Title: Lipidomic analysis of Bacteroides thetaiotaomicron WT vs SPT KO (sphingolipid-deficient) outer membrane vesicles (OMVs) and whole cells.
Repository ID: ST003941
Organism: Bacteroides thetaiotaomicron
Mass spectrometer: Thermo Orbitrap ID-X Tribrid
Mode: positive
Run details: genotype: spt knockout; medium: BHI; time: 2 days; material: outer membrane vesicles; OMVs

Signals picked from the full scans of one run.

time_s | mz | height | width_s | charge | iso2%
25 | 266.161 | 3.9e5 | 2 | 1 | -
25 | 232.140 | 5.5e5 | 2 | - | -
25 | 246.181 | 8.5e5 | 2 | 1 | -
25 | 303.177 | 4.0e5 | 2 | - | -
25 | 373.245 | 3.8e5 | 2 | 1 | -
26 | 226.952 | 7.2e6 | 2 | - | -
26 | 444.930 | 5.4e6 | 2 | - | -
26 | 240.967 | 5.0e6 | 2 | - | -
26 | 430.914 | 5.0e6 | 2 | - | -
26 | 376.942 | 3.0e6 | 2 | - | -
26 | 362.926 | 3.0e6 | 2 | - | -
26 | 498.901 | 2.9e6 | 2 | - | -
26 | 458.945 | 2.6e6 | 2 | - | -
26 | 254.983 | 1.1e6 | 2 | - | -
26 | 242.925 | 1.0e6 | 2 | - | -
26 | 256.941 | 6.1e5 | 1 | - | -
27 | 280.092 | 2.5e6 | 2 | 1 | -
27 | 230.938 | 9.6e5 | 1 | - | -
27 | 270.156 | 3.4e6 | 2 | 1 | -
27 | 258.110 | 2.1e6 | 3 | 1 | -
27 | 772.532 | 4.3e5 | 1 | - | -
27 | 767.577 | 4.1e5 | 1 | - | -
27 | 762.621 | 4.0e5 | 1 | - | -
27 | 777.488 | 3.9e5 | 1 | - | -
27 | 769.574 | 3.7e5 | 1 | - | -
27 | 228.146 | 3.7e5 | 2 | - | -
27 | 765.580 | 3.6e5 | 1 | - | -
27 | 774.529 | 3.5e5 | 1 | - | -
27 | 770.535 | 3.5e5 | 1 | - | -
27 | 775.490 | 3.5e5 | 1 | - | -
28 | 286.151 | 5.3e5 | 3 | 1 | -
28 | 244.129 | 4.0e5 | 3 | - | -
29 | 235.119 | 3.3e6 | 2 | 1 | 3
29 | 236.113 | 8.2e5 | 3 | 1 | -
30 | 226.155 | 3.7e5 | 4 | 1 | -
31 | 254.161 | 3.6e6 | 4 | 1 | 1
31 | 320.172 | 4.9e5 | 4 | 1 | -
33 | 268.104 | 2.1e6 | 3 | 1 | -
33 | 256.177 | 3.8e5 | 2 | 1 | -
34 | 252.109 | 8.0e5 | 2 | 1 | -
34 | 346.970 | 4.0e5 | 2 | - | -
35 | 251.150 | 8.0e5 | 2 | 1 | -
35 | 288.203 | 1.9e6 | 2 | 1 | -
35 | 260.197 | 4.0e5 | 2 | 1 | -
35 | 450.246 | 6.5e5 | 2 | 1 | -
36 | 521.269 | 3.6e5 | 2 | - | -
36 | 417.246 | 5.0e5 | 2 | - | -
36 | 301.116 | 4.5e5 | 2 | 1 | -
37 | 436.217 | 2.2e6 | 2 | 1 | 5
37 | 414.235 | 1.3e6 | 2 | 1 | -
37 | 511.324 | 8.5e5 | 2 | 1 | -
37 | 351.164 | 6.3e5 | 2 | 1 | -
37 | 279.134 | 5.8e5 | 2 | - | -
37 | 571.266 | 5.3e5 | 2 | 1 | -
37 | 308.158 | 1.2e6 | 2 | 1 | -
37 | 348.189 | 5.1e5 | 2 | - | -
37 | 493.238 | 3.9e5 | 2 | - | -
37 | 440.250 | 3.7e5 | 2 | 1 | -
37 | 525.303 | 3.5e5 | 2 | - | -
37 | 246.206 | 4.2e6 | 2 | 1 | -
37 | 229.155 | 3.9e6 | 2 | 1 | -
37 | 278.233 | 2.9e6 | 2 | 1 | -
37 | 476.307 | 2.5e6 | 2 | 1 | -
37 | 432.281 | 1.7e6 | 2 | 1 | -
37 | 270.193 | 1.6e6 | 2 | 1 | -
37 | 260.222 | 1.5e6 | 2 | 1 | -
37 | 504.265 | 1.5e6 | 2 | 1 | -
37 | 261.123 | 1.4e6 | 2 | 1 | -
37 | 326.207 | 1.4e6 | 2 | 1 | -
37 | 548.291 | 1.1e6 | 2 | 1 | -
37 | 350.205 | 1.0e6 | 1 | 1 | -
37 | 304.177 | 9.0e5 | 2 | 1 | -
37 | 720.391 | 8.8e5 | 2 | 1 | -
37 | 698.409 | 8.1e5 | 2 | 1 | -
37 | 460.239 | 7.6e5 | 2 | 1 | 51
37 | 427.255 | 7.5e5 | 2 | - | -
37 | 251.137 | 7.3e5 | 2 | - | -
37 | 228.196 | 7.2e5 | 2 | - | -
37 | 549.265 | 7.2e5 | 2 | 1 | -
37 | 527.283 | 7.2e5 | 2 | 1 | -
37 | 488.251 | 7.0e5 | 2 | 1 | 17
37 | 388.254 | 6.9e5 | 2 | - | -
37 | 442.266 | 6.0e5 | 2 | - | -
37 | 497.272 | 6.0e5 | 2 | 1 | -
37 | 380.193 | 5.8e5 | 2 | - | -
37 | 231.170 | 5.8e5 | 1 | - | -
37 | 519.254 | 5.8e5 | 2 | - | -
37 | 264.217 | 5.7e5 | 2 | - | -
37 | 603.281 | 5.7e5 | 1 | - | -
37 | 535.251 | 5.5e5 | 2 | 1 | -
37 | 511.252 | 5.4e5 | 2 | - | -
37 | 681.357 | 5.4e5 | 2 | 1 | -
37 | 531.278 | 5.3e5 | 2 | - | -
37 | 416.213 | 5.2e5 | 2 | 1 | -
37 | 534.312 | 5.2e5 | 2 | 1 | -
37 | 553.260 | 5.1e5 | 2 | - | -
37 | 371.229 | 5.1e5 | 2 | - | -
37 | 399.235 | 5.0e5 | 2 | - | -
37 | 428.251 | 4.8e5 | 2 | - | -
37 | 592.318 | 4.7e5 | 2 | 1 | -
